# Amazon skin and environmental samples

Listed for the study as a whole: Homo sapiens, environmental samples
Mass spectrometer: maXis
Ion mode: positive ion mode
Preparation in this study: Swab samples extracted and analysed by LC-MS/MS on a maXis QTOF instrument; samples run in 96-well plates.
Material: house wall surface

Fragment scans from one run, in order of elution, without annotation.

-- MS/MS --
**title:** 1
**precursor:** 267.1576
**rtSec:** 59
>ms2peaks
	99.1118 (11%)
	133.0479 (12%)
	135.1174 (11%)
	136.0736 (11%)
	144.9571 (11%)
	149.0515 (12%)
	149.0985 (12%)
	156.0824 (11%)
	159.0421 (14%)
	176.8890 (11%)
	182.0237 (11%)
	191.0981 (12%)
	195.0317 (12%)
	209.1122 (16%)
	223.0799 (13%)
	228.0012 (13%)
	231.1390 (15%)
	236.1440 (11%)
	243.9956 (13%)
	255.1064 (12%)
	265.1907 (13%)
	267.1543 (100%)

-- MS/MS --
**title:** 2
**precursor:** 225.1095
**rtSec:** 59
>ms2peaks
	85.0307 (26%)
	95.0834 (25%)
	99.0782 (24%)
	105.0000 (23%)
	121.1003 (28%)
	127.1120 (26%)
	131.0853 (24%)
	142.9582 (22%)
	143.9297 (29%)
	149.0912 (24%)
	163.1145 (22%)
	169.1308 (23%)
	174.0239 (28%)
	189.0479 (33%)
	193.0820 (29%)
	195.0956 (23%)
	201.0244 (24%)
	204.1254 (28%)
	209.1041 (23%)
	213.0721 (22%)
	223.0918 (34%)
	225.1105 (100%)

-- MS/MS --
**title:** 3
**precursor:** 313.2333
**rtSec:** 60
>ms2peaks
	105.0652 (18%)
	111.0475 (16%)
	113.9617 (19%)
	157.0103 (18%)
	171.0833 (16%)
	181.1182 (19%)
	183.0578 (26%)
	183.1004 (29%)
	198.9017 (23%)
	199.0503 (18%)
	207.0644 (18%)
	211.1698 (20%)
	217.1953 (17%)
	219.0451 (20%)
	220.0968 (16%)
	234.0863 (16%)
	253.1351 (19%)
	255.0968 (17%)
	276.2134 (15%)
	289.0605 (16%)
	311.1504 (20%)
	313.2365 (100%)

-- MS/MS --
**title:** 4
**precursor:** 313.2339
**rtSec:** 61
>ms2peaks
	91.0585 (21%)
	95.0816 (18%)
	99.0444 (19%)
	114.0885 (19%)
	121.0663 (17%)
	121.1013 (31%)
	123.0771 (19%)
	123.1158 (19%)
	135.0757 (17%)
	165.0982 (18%)
	181.0800 (18%)
	205.0563 (26%)
	216.1035 (19%)
	220.0287 (21%)
	247.1262 (20%)
	253.0082 (18%)
	268.0581 (24%)
	272.2753 (25%)
	296.1333 (18%)
	297.1572 (22%)
	311.2194 (26%)
	313.2324 (100%)

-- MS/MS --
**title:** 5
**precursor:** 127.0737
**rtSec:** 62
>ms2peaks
	81.0715 (21%)
	95.0820 (20%)
	99.0383 (20%)
	99.0779 (40%)
	108.0880 (19%)
	109.0284 (21%)
	109.0595 (16%)
	109.1001 (22%)
	110.0104 (19%)
	110.0647 (18%)
	115.0250 (22%)
	121.0333 (24%)
	127.0735 (100%)

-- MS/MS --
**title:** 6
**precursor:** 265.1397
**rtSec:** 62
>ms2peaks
	85.0245 (52%)
	116.0786 (46%)
	131.0849 (51%)
	145.1016 (43%)
	168.9907 (46%)
	169.1148 (46%)
	171.1010 (44%)
	179.0314 (43%)
	180.0197 (61%)
	183.0976 (43%)
	185.0504 (50%)
	191.1030 (54%)
	208.1351 (51%)
	209.1172 (52%)
	223.0466 (70%)
	224.1138 (72%)
	241.0690 (50%)
	245.1109 (49%)
	247.0383 (58%)
	247.2298 (49%)
	249.1384 (63%)
	265.1413 (100%)

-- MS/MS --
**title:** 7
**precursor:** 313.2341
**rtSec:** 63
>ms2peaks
	103.0732 (13%)
	109.1032 (11%)
	121.0617 (13%)
	142.0677 (13%)
	155.0628 (11%)
	167.1068 (13%)
	169.0786 (11%)
	170.0883 (12%)
	170.1635 (12%)
	181.0267 (11%)
	181.0508 (11%)
	181.0829 (17%)
	183.0949 (32%)
	189.1266 (13%)
	194.1271 (11%)
	199.0693 (13%)
	199.0976 (10%)
	210.0180 (11%)
	233.1254 (10%)
	242.1258 (10%)
	279.6961 (12%)
	313.2315 (100%)

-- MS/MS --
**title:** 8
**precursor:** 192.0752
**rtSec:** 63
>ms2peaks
	99.0779 (20%)
	114.0951 (18%)
	115.0740 (18%)
	121.9690 (19%)
	131.0774 (22%)
	134.0998 (19%)
	135.0731 (20%)
	137.0862 (23%)
	145.0141 (20%)
	150.9658 (20%)
	151.9657 (20%)
	153.0640 (18%)
	155.0653 (17%)
	159.8776 (17%)
	160.0508 (47%)
	163.9301 (17%)
	167.9708 (28%)
	175.1021 (20%)
	176.0750 (17%)
	178.0273 (17%)
	180.0783 (20%)
	192.0747 (100%)

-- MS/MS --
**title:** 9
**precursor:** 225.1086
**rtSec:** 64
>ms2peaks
	83.0255 (17%)
	97.0639 (18%)
	98.9573 (20%)
	109.0617 (16%)
	119.0881 (19%)
	123.0805 (21%)
	137.1002 (21%)
	144.9879 (18%)
	149.0884 (16%)
	159.9769 (20%)
	161.9685 (16%)
	167.1084 (18%)
	172.0699 (22%)
	172.9499 (16%)
	180.1425 (19%)
	181.0910 (17%)
	183.0601 (17%)
	186.1095 (21%)
	195.0924 (21%)
	207.1339 (27%)
	208.1066 (17%)
	225.1109 (100%)

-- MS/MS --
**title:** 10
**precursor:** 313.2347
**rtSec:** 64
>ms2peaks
	112.0278 (14%)
	114.0888 (13%)
	121.0990 (11%)
	125.1024 (15%)
	130.0854 (12%)
	174.0733 (16%)
	181.0108 (13%)
	181.0865 (16%)
	183.0992 (19%)
	194.0857 (15%)
	209.1099 (17%)
	211.1520 (12%)
	215.0530 (12%)
	235.0571 (13%)
	247.1135 (12%)
	254.1541 (12%)
	266.1849 (12%)
	271.2591 (12%)
	280.1819 (12%)
	299.0792 (16%)
	300.0805 (13%)
	313.2339 (100%)

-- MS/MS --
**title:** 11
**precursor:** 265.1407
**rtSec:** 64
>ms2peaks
	121.0618 (36%)
	123.1180 (35%)
	135.0871 (37%)
	141.0436 (36%)
	150.1024 (37%)
	153.0511 (37%)
	155.1079 (37%)
	166.0933 (43%)
	167.0658 (41%)
	170.0754 (38%)
	173.1015 (38%)
	175.0294 (48%)
	178.0568 (38%)
	179.0821 (70%)
	186.0797 (38%)
	189.0967 (38%)
	223.0913 (36%)
	223.1373 (37%)
	242.0425 (35%)
	246.0396 (36%)
	249.1420 (35%)
	265.1381 (100%)

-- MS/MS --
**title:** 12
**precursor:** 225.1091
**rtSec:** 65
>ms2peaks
	99.0376 (20%)
	107.0879 (18%)
	108.0901 (18%)
	109.0659 (15%)
	109.0991 (12%)
	111.9625 (14%)
	127.0826 (16%)
	141.9565 (13%)
	151.0807 (15%)
	162.0849 (16%)
	176.1200 (15%)
	179.1113 (14%)
	181.0027 (14%)
	194.0856 (17%)
	201.0294 (12%)
	201.1337 (15%)
	205.0605 (13%)
	207.1369 (16%)
	208.0062 (14%)
	209.0943 (20%)
	209.1553 (24%)
	225.1053 (100%)

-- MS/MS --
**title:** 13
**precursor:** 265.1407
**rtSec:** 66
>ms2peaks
	96.0909 (20%)
	97.0998 (21%)
	99.0404 (18%)
	114.0931 (23%)
	127.0423 (22%)
	139.1071 (21%)
	147.1118 (17%)
	167.0658 (18%)
	171.0699 (20%)
	177.9770 (23%)
	183.0332 (18%)
	191.0977 (22%)
	194.0884 (21%)
	205.1630 (18%)
	219.0799 (18%)
	223.1358 (20%)
	230.1029 (19%)
	241.0599 (33%)
	243.0333 (19%)
	247.1666 (20%)
	249.1562 (43%)
	265.1408 (100%)

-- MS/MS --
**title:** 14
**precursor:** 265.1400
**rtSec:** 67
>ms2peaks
	81.0626 (21%)
	95.0491 (25%)
	97.1000 (20%)
	119.0403 (19%)
	141.1309 (20%)
	148.0585 (21%)
	153.1206 (18%)
	155.1743 (18%)
	157.0173 (19%)
	167.0760 (21%)
	173.0361 (19%)
	211.1230 (18%)
	219.0151 (20%)
	224.0603 (27%)
	224.9032 (24%)
	225.0523 (19%)
	226.0526 (24%)
	234.0613 (21%)
	241.0567 (20%)
	247.0540 (18%)
	248.2240 (20%)
	265.1394 (100%)

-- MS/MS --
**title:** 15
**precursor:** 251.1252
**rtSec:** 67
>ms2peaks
	104.0707 (34%)
	105.0649 (28%)
	114.0951 (37%)
	115.0741 (36%)
	126.0983 (28%)
	133.1026 (30%)
	138.9922 (27%)
	147.1189 (28%)
	158.9965 (36%)
	164.9014 (27%)
	167.1017 (25%)
	169.0166 (32%)
	171.0932 (28%)
	178.9782 (26%)
	184.0539 (30%)
	198.0832 (32%)
	211.1028 (36%)
	217.0863 (25%)
	220.0933 (26%)
	229.1057 (27%)
	233.1067 (27%)
	251.1288 (100%)

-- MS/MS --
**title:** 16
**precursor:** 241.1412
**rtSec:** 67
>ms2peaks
	79.0578 (42%)
	105.0669 (43%)
	128.9947 (36%)
	141.0979 (54%)
	154.1186 (32%)
	163.1090 (42%)
	168.9959 (49%)
	176.9308 (35%)
	177.0895 (44%)
	178.0830 (39%)
	180.1015 (36%)
	181.0815 (33%)
	183.0089 (37%)
	183.1028 (34%)
	195.1673 (33%)
	197.0577 (51%)
	199.0301 (35%)
	200.2408 (31%)
	211.0652 (39%)
	217.0532 (34%)
	223.1476 (37%)
	241.1429 (100%)

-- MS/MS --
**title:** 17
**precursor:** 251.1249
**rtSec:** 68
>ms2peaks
	95.0840 (21%)
	107.0868 (30%)
	108.0426 (24%)
	111.0807 (19%)
	121.0946 (21%)
	135.1148 (29%)
	136.0760 (19%)
	163.0633 (19%)
	172.1038 (22%)
	191.0207 (19%)
	191.0839 (25%)
	193.0843 (26%)
	195.1201 (19%)
	211.0875 (22%)
	215.1462 (25%)
	223.0289 (23%)
	224.0276 (25%)
	227.1060 (21%)
	233.0162 (19%)
	235.1058 (19%)
	241.1154 (23%)
	251.1228 (100%)

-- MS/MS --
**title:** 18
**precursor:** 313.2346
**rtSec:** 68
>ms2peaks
	120.0904 (18%)
	127.0770 (26%)
	149.0593 (18%)
	149.1394 (21%)
	152.0401 (18%)
	183.0979 (31%)
	193.0892 (20%)
	203.0017 (19%)
	203.0668 (18%)
	205.0918 (20%)
	211.0884 (23%)
	214.2282 (19%)
	219.8810 (22%)
	225.0584 (27%)
	225.1926 (18%)
	245.0053 (21%)
	252.0097 (20%)
	267.1198 (17%)
	281.1144 (21%)
	285.1186 (17%)
	291.0574 (24%)
	313.2317 (100%)

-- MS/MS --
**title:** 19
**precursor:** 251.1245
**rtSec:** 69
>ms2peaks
	95.0531 (16%)
	112.0825 (16%)
	157.0648 (16%)
	162.0824 (19%)
	164.0448 (17%)
	171.0960 (17%)
	171.1194 (16%)
	174.0865 (20%)
	180.0919 (22%)
	180.9974 (16%)
	193.0429 (22%)
	197.0829 (16%)
	210.1335 (18%)
	216.1203 (16%)
	218.0571 (16%)
	233.1499 (20%)
	234.0311 (17%)
	235.1669 (25%)
	237.9678 (17%)
	238.0353 (17%)
	247.0979 (16%)
	251.1228 (100%)

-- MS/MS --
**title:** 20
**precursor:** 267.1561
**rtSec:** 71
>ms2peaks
	101.0608 (8%)
	114.0888 (11%)
	133.1095 (9%)
	140.0726 (9%)
	141.1098 (9%)
	149.0957 (13%)
	153.0887 (8%)
	158.0629 (8%)
	167.1087 (8%)
	187.1035 (9%)
	191.0125 (10%)
	191.1039 (14%)
	203.0584 (9%)
	205.0520 (8%)
	214.0973 (8%)
	226.0138 (13%)
	237.1680 (8%)
	249.1134 (8%)
	249.1432 (8%)
	251.0544 (8%)
	265.2484 (8%)
	267.1585 (100%)

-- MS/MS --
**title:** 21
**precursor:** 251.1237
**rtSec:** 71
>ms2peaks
	105.0670 (24%)
	107.0838 (17%)
	108.0819 (22%)
	125.0313 (20%)
	127.0669 (17%)
	135.0825 (19%)
	136.0709 (18%)
	137.0886 (20%)
	145.0430 (18%)
	146.1080 (27%)
	153.0912 (22%)
	155.0679 (21%)
	155.1323 (16%)
	169.1098 (19%)
	172.0673 (23%)
	193.0457 (22%)
	193.0844 (18%)
	197.0299 (18%)
	206.1524 (17%)
	220.0963 (24%)
	249.0675 (22%)
	251.1233 (100%)

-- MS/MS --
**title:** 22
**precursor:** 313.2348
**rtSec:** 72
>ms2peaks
	114.0930 (21%)
	118.0252 (18%)
	127.0794 (34%)
	135.0778 (18%)
	153.0552 (25%)
	156.1044 (26%)
	165.0903 (18%)
	171.0672 (23%)
	171.0854 (20%)
	180.0870 (18%)
	183.0979 (67%)
	186.0227 (22%)
	186.9838 (19%)
	194.1604 (18%)
	202.1273 (21%)
	232.0582 (19%)
	235.1057 (33%)
	249.0768 (19%)
	279.1544 (35%)
	289.2659 (19%)
	311.0128 (22%)
	313.2311 (100%)

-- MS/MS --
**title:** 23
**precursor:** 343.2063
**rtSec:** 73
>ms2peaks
	115.0506 (11%)
	127.0736 (11%)
	141.0554 (17%)
	143.1082 (13%)
	155.0777 (12%)
	171.1557 (12%)
	172.0907 (10%)
	183.0681 (13%)
	183.0972 (100%)
	184.1061 (29%)
	199.0796 (13%)
	202.1018 (11%)
	203.0724 (11%)
	205.0718 (11%)
	213.0425 (11%)
	213.1151 (11%)
	277.1485 (13%)
	279.1345 (13%)
	297.0677 (11%)
	303.0218 (11%)
	309.2028 (15%)
	341.3558 (12%)

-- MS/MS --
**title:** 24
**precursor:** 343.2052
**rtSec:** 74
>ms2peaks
	137.0606 (12%)
	141.0884 (12%)
	154.0199 (13%)
	167.1453 (12%)
	171.1062 (11%)
	181.0481 (12%)
	182.0526 (13%)
	183.0985 (100%)
	184.0978 (13%)
	199.0618 (12%)
	209.1106 (13%)
	221.0883 (12%)
	221.1090 (13%)
	223.0793 (14%)
	233.1224 (13%)
	253.0996 (12%)
	258.1471 (12%)
	271.1084 (13%)
	308.0885 (11%)
	314.1445 (12%)
	326.0777 (14%)
	333.2428 (11%)

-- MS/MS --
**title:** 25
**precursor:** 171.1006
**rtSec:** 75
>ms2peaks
	86.0285 (45%)
	88.9517 (61%)
	95.0880 (60%)
	99.0452 (63%)
	108.0881 (67%)
	111.0452 (100%)
	113.0317 (55%)
	122.0417 (76%)
	125.0947 (46%)
	133.0293 (46%)
	135.0826 (67%)
	140.0514 (51%)
	146.9600 (63%)
	147.0275 (50%)
	151.0662 (46%)
	153.0930 (90%)
	153.1268 (56%)
	155.0729 (46%)
	155.1125 (49%)
	159.0644 (47%)
	166.0652 (49%)
	171.0984 (55%)

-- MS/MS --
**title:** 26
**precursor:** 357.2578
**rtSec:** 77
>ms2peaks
	128.0751 (33%)
	164.9576 (31%)
	167.0581 (34%)
	172.0334 (30%)
	172.0986 (42%)
	180.0865 (39%)
	183.1021 (97%)
	184.1025 (34%)
	185.0899 (33%)
	191.0537 (31%)
	199.0653 (45%)
	199.0913 (38%)
	216.0975 (37%)
	233.0709 (34%)
	239.0147 (30%)
	240.2426 (34%)
	263.0802 (32%)
	313.1237 (35%)
	322.0089 (30%)
	341.2201 (39%)
	355.2816 (30%)
	357.2609 (100%)

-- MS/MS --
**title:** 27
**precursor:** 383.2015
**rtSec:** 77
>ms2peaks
	100.0341 (22%)
	139.0837 (32%)
	181.0880 (31%)
	183.0633 (27%)
	183.0974 (100%)
	184.0971 (28%)
	199.0582 (22%)
	199.0904 (26%)
	211.0826 (23%)
	223.0951 (50%)
	224.0970 (32%)
	225.1076 (53%)
	229.0908 (22%)
	232.0371 (24%)
	235.0327 (28%)
	241.0260 (28%)
	250.0316 (22%)
	255.0645 (25%)
	299.0895 (24%)
	315.1251 (24%)
	317.1505 (25%)
	337.1157 (23%)

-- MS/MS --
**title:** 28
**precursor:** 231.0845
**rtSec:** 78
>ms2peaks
	95.0471 (33%)
	101.0446 (32%)
	112.0823 (37%)
	125.0578 (30%)
	125.0911 (36%)
	136.0823 (42%)
	143.0836 (44%)
	143.9983 (41%)
	152.0449 (42%)
	172.0931 (100%)
	176.9280 (31%)
	177.0920 (30%)
	187.0218 (31%)
	189.0937 (36%)
	190.0627 (38%)
	191.0672 (35%)
	196.0874 (35%)
	196.1404 (32%)
	197.1524 (34%)
	213.0423 (30%)
	214.1173 (41%)
	222.1003 (42%)

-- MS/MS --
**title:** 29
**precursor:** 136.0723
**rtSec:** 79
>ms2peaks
	88.0259 (26%)
	108.0798 (25%)
	113.9635 (20%)
	136.0731 (100%)

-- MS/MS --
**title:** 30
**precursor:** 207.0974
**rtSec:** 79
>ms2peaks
	103.0390 (75%)
	109.0970 (66%)
	115.0805 (65%)
	137.9698 (75%)
	138.0259 (82%)
	143.9961 (62%)
	149.0992 (100%)
	151.0905 (67%)
	151.1149 (68%)
	161.1093 (82%)
	165.1363 (61%)
	174.0523 (62%)
	176.0830 (60%)
	183.1084 (70%)
	183.9730 (65%)
	188.0646 (73%)
	189.1158 (82%)
	191.0706 (67%)
	191.1059 (64%)
	191.1278 (74%)
	196.0654 (59%)
	197.0744 (61%)

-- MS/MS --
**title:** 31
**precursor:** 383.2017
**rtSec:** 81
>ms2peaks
	104.0140 (35%)
	114.0910 (30%)
	139.1447 (32%)
	147.1142 (28%)
	165.0981 (32%)
	183.0970 (100%)
	200.0440 (33%)
	213.1100 (29%)
	215.0263 (33%)
	221.0708 (30%)
	223.0898 (47%)
	225.0286 (35%)
	225.1055 (69%)
	236.0763 (29%)
	239.0424 (29%)
	260.1059 (29%)
	274.0693 (39%)
	296.1674 (38%)
	298.1105 (30%)
	320.7010 (32%)
	323.0908 (35%)
	349.1838 (51%)

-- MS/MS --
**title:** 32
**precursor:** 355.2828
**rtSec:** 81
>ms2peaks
	136.0826 (15%)
	137.0630 (21%)
	150.0562 (17%)
	173.0754 (26%)
	174.9716 (14%)
	181.0849 (34%)
	183.0574 (14%)
	183.0966 (100%)
	184.1034 (34%)
	193.0836 (18%)
	195.0942 (20%)
	199.0898 (15%)
	200.0862 (26%)
	219.0947 (17%)
	223.0911 (14%)
	229.0156 (18%)
	239.0670 (18%)
	259.1001 (14%)
	274.1483 (13%)
	295.0735 (16%)
	353.2188 (16%)
	355.2810 (66%)

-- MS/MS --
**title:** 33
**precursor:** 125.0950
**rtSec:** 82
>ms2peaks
	83.0869 (18%)
	97.0677 (16%)
	97.0990 (13%)
	102.0202 (16%)
	107.0845 (26%)
	125.0973 (100%)

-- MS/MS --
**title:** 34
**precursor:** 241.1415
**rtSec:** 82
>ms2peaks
	97.1010 (85%)
	99.0434 (66%)
	121.0923 (61%)
	128.0187 (66%)
	137.0628 (80%)
	141.0906 (58%)
	142.9895 (56%)
	157.0844 (58%)
	165.0927 (51%)
	169.0604 (73%)
	172.0983 (57%)
	177.1237 (61%)
	181.0827 (58%)
	183.0996 (100%)
	187.0760 (69%)
	220.0222 (54%)
	220.0429 (51%)
	223.0363 (55%)
	225.1326 (52%)
	229.1055 (51%)
	237.0084 (59%)
	241.1413 (84%)

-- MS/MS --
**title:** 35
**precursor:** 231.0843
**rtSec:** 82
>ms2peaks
	87.0381 (48%)
	116.9605 (23%)
	138.9897 (21%)
	147.9205 (29%)
	154.0962 (29%)
	158.0727 (28%)
	160.9956 (34%)
	161.0626 (29%)
	172.0566 (27%)
	172.0990 (39%)
	183.0652 (40%)
	187.0352 (21%)
	187.1331 (29%)
	194.0604 (24%)
	198.0774 (21%)
	208.9704 (31%)
	212.0829 (21%)
	212.1408 (22%)
	213.1149 (23%)
	215.0629 (24%)
	217.0744 (30%)
	231.0862 (100%)

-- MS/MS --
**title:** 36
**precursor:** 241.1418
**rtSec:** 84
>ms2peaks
	121.1010 (61%)
	124.0814 (75%)
	132.1134 (62%)
	142.9790 (79%)
	143.0670 (89%)
	143.9673 (62%)
	149.0906 (84%)
	153.0885 (67%)
	163.0736 (75%)
	164.0980 (80%)
	165.0902 (80%)
	181.0873 (74%)
	183.0984 (62%)
	185.1477 (62%)
	191.0589 (75%)
	195.0143 (100%)
	201.0403 (61%)
	207.1438 (68%)
	218.0626 (82%)
	222.1832 (59%)
	223.1176 (61%)
	225.1069 (82%)

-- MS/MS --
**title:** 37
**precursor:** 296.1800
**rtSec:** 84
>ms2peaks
	105.0668 (16%)
	121.1020 (18%)
	137.1233 (17%)
	149.0979 (17%)
	150.1071 (18%)
	153.0590 (19%)
	155.1048 (19%)
	166.0751 (17%)
	167.0424 (20%)
	183.0984 (100%)
	183.1287 (18%)
	184.1022 (17%)
	200.1027 (17%)
	203.0807 (17%)
	227.0308 (20%)
	231.0656 (17%)
	232.1003 (17%)
	239.2407 (19%)
	251.2398 (19%)
	257.2475 (40%)
	272.0648 (17%)
	276.1859 (18%)

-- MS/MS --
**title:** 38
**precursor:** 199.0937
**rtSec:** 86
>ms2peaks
	83.0817 (14%)
	95.0492 (14%)
	95.0822 (13%)
	99.0435 (16%)
	111.0410 (13%)
	121.0313 (21%)
	127.0715 (14%)
	135.0785 (14%)
	139.0758 (25%)
	141.1075 (18%)
	148.0708 (13%)
	155.1002 (22%)
	156.1418 (16%)
	158.0031 (27%)
	163.0762 (18%)
	169.0530 (19%)
	175.0032 (19%)
	180.0946 (18%)
	181.0876 (29%)
	182.0851 (14%)
	188.0894 (24%)
	199.0920 (100%)

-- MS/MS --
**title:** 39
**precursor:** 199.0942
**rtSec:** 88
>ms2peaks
	85.0706 (29%)
	93.0671 (26%)
	95.0842 (26%)
	97.0660 (23%)
	113.0572 (27%)
	130.0425 (24%)
	140.0539 (30%)
	141.0565 (24%)
	141.0934 (26%)
	147.0855 (25%)
	153.0880 (26%)
	155.0112 (31%)
	159.0771 (24%)
	163.0780 (24%)
	175.0349 (26%)
	176.0490 (27%)
	180.1029 (24%)
	182.0860 (30%)
	183.1064 (36%)
	187.1119 (35%)
	191.0869 (32%)
	199.0908 (100%)

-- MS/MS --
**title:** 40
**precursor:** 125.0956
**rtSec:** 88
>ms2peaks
	81.0681 (38%)
	83.0437 (36%)
	84.9587 (40%)
	97.0634 (45%)
	97.0973 (37%)
	98.8823 (33%)
	103.0553 (47%)
	107.0877 (75%)
	125.0946 (100%)

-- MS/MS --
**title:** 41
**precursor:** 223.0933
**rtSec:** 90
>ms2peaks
	99.0404 (12%)
	111.1143 (12%)
	125.0592 (13%)
	127.0714 (13%)
	142.9745 (12%)
	143.1074 (15%)
	149.0220 (19%)
	149.0594 (12%)
	181.0590 (12%)
	181.0830 (13%)
	187.0220 (12%)
	189.0257 (12%)
	192.0884 (16%)
	194.9952 (15%)
	200.1256 (13%)
	205.0851 (18%)
	206.1124 (14%)
	207.0987 (13%)
	207.1400 (14%)
	207.1670 (12%)
	211.0654 (13%)
	223.0916 (100%)

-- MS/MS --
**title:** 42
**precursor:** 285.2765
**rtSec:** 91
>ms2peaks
	99.0444 (44%)
	101.0568 (37%)
	126.0605 (33%)
	136.0176 (40%)
	140.0490 (39%)
	143.1042 (32%)
	153.0470 (54%)
	153.0937 (41%)
	167.0658 (36%)
	178.9970 (42%)
	187.0872 (31%)
	187.1090 (30%)
	211.1347 (38%)
	220.0138 (30%)
	245.0770 (33%)
	249.1617 (33%)
	259.0425 (48%)
	263.0876 (35%)
	267.2174 (34%)
	269.2133 (31%)
	277.1023 (31%)
	285.2800 (100%)

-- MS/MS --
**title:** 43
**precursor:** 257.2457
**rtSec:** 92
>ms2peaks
	89.0642 (32%)
	111.0807 (32%)
	131.0856 (34%)
	141.0919 (35%)
	147.0466 (32%)
	151.0733 (34%)
	159.1319 (34%)
	172.9628 (29%)
	180.0677 (45%)
	182.1573 (30%)
	186.0308 (32%)
	199.0946 (47%)
	209.0166 (32%)
	209.9979 (33%)
	211.0382 (35%)
	222.1656 (28%)
	223.1654 (36%)
	231.0810 (29%)
	239.1246 (28%)
	239.1548 (34%)
	240.1267 (31%)
	257.2474 (100%)

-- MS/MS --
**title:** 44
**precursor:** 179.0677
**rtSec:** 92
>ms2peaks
	83.9756 (28%)
	118.0468 (23%)
	119.0555 (20%)
	121.0662 (21%)
	127.0444 (29%)
	133.1003 (25%)
	136.0732 (23%)
	138.0609 (7%)
	143.1033 (18%)
	143.9603 (19%)
	144.0605 (34%)
	146.0286 (19%)
	147.0418 (18%)
	148.0464 (17%)
	150.0171 (17%)
	157.0771 (20%)
	157.9779 (28%)
	160.0728 (28%)
	160.1085 (21%)
	167.0760 (25%)
	168.0874 (30%)
	179.0694 (100%)

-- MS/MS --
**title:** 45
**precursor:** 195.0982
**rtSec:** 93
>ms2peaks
	82.0339 (28%)
	85.0612 (25%)
	99.0462 (32%)
	113.0337 (34%)
	115.0740 (31%)
	125.9867 (38%)
	136.0708 (27%)
	137.0620 (29%)
	138.0609 (25%)
	145.0548 (25%)
	151.1149 (29%)
	152.9681 (28%)
	164.0166 (29%)
	164.0832 (30%)
	167.9766 (30%)
	170.9720 (27%)
	172.9550 (29%)
	174.0694 (34%)
	177.1292 (25%)
	185.0621 (36%)
	187.0952 (25%)
	195.0994 (100%)

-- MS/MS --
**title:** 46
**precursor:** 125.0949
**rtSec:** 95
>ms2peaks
	81.0680 (24%)
	83.0562 (43%)
	84.9579 (57%)
	94.9445 (33%)
	97.0639 (31%)
	97.1020 (34%)
	102.9704 (24%)
	107.0847 (31%)
	108.0880 (20%)
	113.0548 (42%)
	125.0989 (100%)

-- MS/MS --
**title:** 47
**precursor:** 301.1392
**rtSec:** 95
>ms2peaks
	143.1022 (45%)
	144.1058 (25%)
	157.1045 (28%)
	165.0623 (27%)
	185.1208 (31%)
	203.0583 (28%)
	206.0981 (31%)
	221.0931 (28%)
	234.0522 (26%)
	238.1180 (26%)
	239.1437 (47%)
	257.0750 (28%)
	258.2494 (26%)
	259.0488 (31%)
	259.0712 (44%)
	259.2056 (26%)
	263.2220 (26%)
	277.0813 (28%)
	281.1811 (29%)
	285.1051 (28%)
	299.1479 (34%)
	301.1365 (100%)

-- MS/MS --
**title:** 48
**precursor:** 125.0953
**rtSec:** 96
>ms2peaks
	81.0697 (17%)
	84.9604 (27%)
	88.0464 (16%)
	93.8647 (19%)
	95.0840 (13%)
	96.9953 (14%)
	97.0658 (16%)
	107.0847 (28%)
	109.1011 (17%)
	113.0654 (11%)
	116.0036 (14%)
	125.0959 (100%)

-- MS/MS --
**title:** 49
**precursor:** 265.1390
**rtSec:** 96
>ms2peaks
	89.0548 (21%)
	123.0760 (20%)
	125.0579 (18%)
	127.0668 (21%)
	131.0872 (22%)
	137.0619 (22%)
	138.0562 (19%)
	161.0941 (26%)
	171.0828 (19%)
	172.1037 (21%)
	177.0313 (21%)
	179.0846 (19%)
	185.1316 (20%)
	190.1149 (23%)
	210.1852 (22%)
	221.0561 (21%)
	222.0886 (20%)
	226.0346 (30%)
	244.0352 (23%)
	249.1081 (19%)
	257.0877 (19%)
	265.1428 (100%)

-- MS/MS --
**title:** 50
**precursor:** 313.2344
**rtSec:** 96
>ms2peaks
	114.0857 (16%)
	115.0741 (17%)
	128.1201 (17%)
	135.0778 (25%)
	141.1687 (16%)
	155.0694 (19%)
	159.0717 (20%)
	167.1035 (17%)
	173.0674 (17%)
	181.0795 (18%)
	183.0988 (34%)
	190.1314 (21%)
	199.0934 (18%)
	202.1414 (15%)
	221.0794 (15%)
	223.0614 (14%)
	227.0520 (14%)
	233.0981 (19%)
	235.0508 (17%)
	238.1210 (17%)
	311.1378 (18%)
	313.2320 (100%)

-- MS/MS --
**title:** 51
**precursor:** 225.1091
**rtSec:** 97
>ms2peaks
	99.0451 (28%)
	125.0944 (28%)
	131.0303 (27%)
	137.0978 (31%)
	149.0640 (25%)
	149.1006 (26%)
	151.0708 (24%)
	159.9681 (26%)
	160.9654 (26%)
	165.0838 (29%)
	172.1219 (37%)
	173.0778 (28%)
	183.0961 (48%)
	184.0956 (24%)
	185.0720 (27%)
	192.0386 (32%)
	194.0716 (33%)
	198.0803 (25%)
	205.9353 (35%)
	207.1455 (46%)
	208.1351 (37%)
	225.1062 (100%)

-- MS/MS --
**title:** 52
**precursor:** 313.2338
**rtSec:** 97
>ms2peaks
	95.0878 (17%)
	127.1071 (17%)
	142.1009 (20%)
	145.0835 (16%)
	147.0755 (21%)
	163.0378 (17%)
	174.0941 (19%)
	179.0207 (16%)
	181.1337 (16%)
	182.9900 (16%)
	183.0946 (30%)
	187.0299 (18%)
	206.0808 (19%)
	209.0424 (19%)
	211.0709 (18%)
	226.0943 (19%)
	227.0429 (16%)
	249.0986 (16%)
	273.0201 (24%)
	295.0186 (20%)
	295.1893 (16%)
	313.2365 (100%)

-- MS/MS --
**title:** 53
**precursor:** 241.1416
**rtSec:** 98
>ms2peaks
	85.1015 (84%)
	95.0510 (71%)
	95.0840 (79%)
	99.0442 (70%)
	110.1064 (65%)
	114.0887 (63%)
	119.0837 (83%)
	127.0085 (90%)
	143.1084 (93%)
	154.9811 (88%)
	166.0803 (79%)
	172.0906 (78%)
	180.0890 (84%)
	181.0801 (67%)
	199.0945 (84%)
	207.0923 (71%)
	207.1253 (65%)
	207.1438 (75%)
	215.0435 (88%)
	219.0179 (72%)
	223.0406 (100%)
	223.1742 (84%)

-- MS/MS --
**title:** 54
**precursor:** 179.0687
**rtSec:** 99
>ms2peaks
	81.0626 (19%)
	95.0472 (20%)
	109.0638 (20%)
	110.9739 (17%)
	113.0612 (17%)
	119.0404 (5%)
	133.1003 (15%)
	134.0355 (24%)
	142.0966 (15%)
	143.1067 (42%)
	144.0796 (16%)
	147.0419 (26%)
	179.0683 (100%)

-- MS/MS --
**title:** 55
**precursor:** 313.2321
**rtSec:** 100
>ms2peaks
	131.0668 (14%)
	149.0642 (18%)
	153.0592 (15%)
	154.0915 (15%)
	179.0794 (15%)
	180.0945 (19%)
	181.0847 (16%)
	183.0961 (27%)
	184.1106 (16%)
	185.1263 (15%)
	193.0926 (17%)
	201.1027 (15%)
	221.1151 (17%)
	223.0824 (16%)
	227.0132 (15%)
	239.1346 (19%)
	275.1993 (16%)
	278.1457 (15%)
	295.1896 (16%)
	303.0981 (14%)
	311.2383 (15%)
	313.2321 (100%)

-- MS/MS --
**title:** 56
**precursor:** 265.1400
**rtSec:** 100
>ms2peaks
	91.0623 (52%)
	95.0832 (42%)
	99.0761 (42%)
	115.0742 (44%)
	135.0780 (44%)
	143.1006 (43%)
	151.1444 (45%)
	153.0518 (46%)
	174.0866 (49%)
	186.0663 (42%)
	187.1173 (46%)
	208.1154 (51%)
	217.0750 (40%)
	218.0309 (45%)
	226.0499 (48%)
	241.0602 (50%)
	244.0272 (40%)
	247.0856 (64%)
	249.1436 (41%)
	255.0584 (61%)
	263.1901 (42%)
	265.1406 (100%)

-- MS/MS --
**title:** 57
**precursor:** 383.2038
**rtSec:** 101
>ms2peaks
	143.1078 (21%)
	180.0627 (24%)
	183.0549 (20%)
	183.0995 (100%)
	184.1027 (20%)
	193.0818 (19%)
	195.0620 (20%)
	197.0775 (19%)
	199.1017 (25%)
	203.0387 (19%)
	204.1110 (24%)
	207.1586 (24%)
	209.0784 (25%)
	213.0516 (19%)
	221.1123 (20%)
	223.0963 (71%)
	223.1331 (18%)
	225.0616 (23%)
	225.1092 (28%)
	227.0733 (30%)
	271.1219 (23%)
	360.1917 (29%)

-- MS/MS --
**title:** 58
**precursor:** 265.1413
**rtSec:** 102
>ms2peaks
	109.1012 (31%)
	116.9715 (30%)
	121.0991 (28%)
	136.0687 (28%)
	139.0720 (30%)
	141.0886 (32%)
	144.1107 (28%)
	151.0745 (35%)
	161.0121 (30%)
	167.1044 (31%)
	178.0726 (42%)
	192.0609 (35%)
	195.1008 (29%)
	200.1060 (35%)
	219.1389 (28%)
	224.0917 (28%)
	229.0788 (35%)
	241.0569 (28%)
	246.0490 (29%)
	247.0823 (42%)
	249.1450 (54%)
	265.1384 (100%)

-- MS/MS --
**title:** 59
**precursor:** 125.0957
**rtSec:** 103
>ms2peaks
	81.0680 (19%)
	91.0546 (18%)
	97.0659 (22%)
	97.0979 (35%)
	97.9886 (20%)
	98.1028 (20%)
	101.0348 (28%)
	102.9684 (15%)
	107.0860 (19%)
	115.0507 (22%)
	125.0941 (100%)

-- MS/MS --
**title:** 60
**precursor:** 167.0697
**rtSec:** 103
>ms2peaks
	84.9568 (33%)
	95.9429 (18%)
	97.0639 (21%)
	108.0467 (23%)
	113.9593 (18%)
	117.0080 (22%)
	123.0386 (17%)
	125.0624 (23%)
	126.9437 (16%)
	126.9639 (16%)
	131.0873 (19%)
	138.0423 (25%)
	139.9819 (20%)
	144.0128 (12%)
	148.9720 (16%)
	149.0326 (28%)
	149.0941 (31%)
	149.9588 (18%)
	151.0710 (25%)
	159.0267 (22%)
	161.0110 (20%)
	167.0688 (100%)
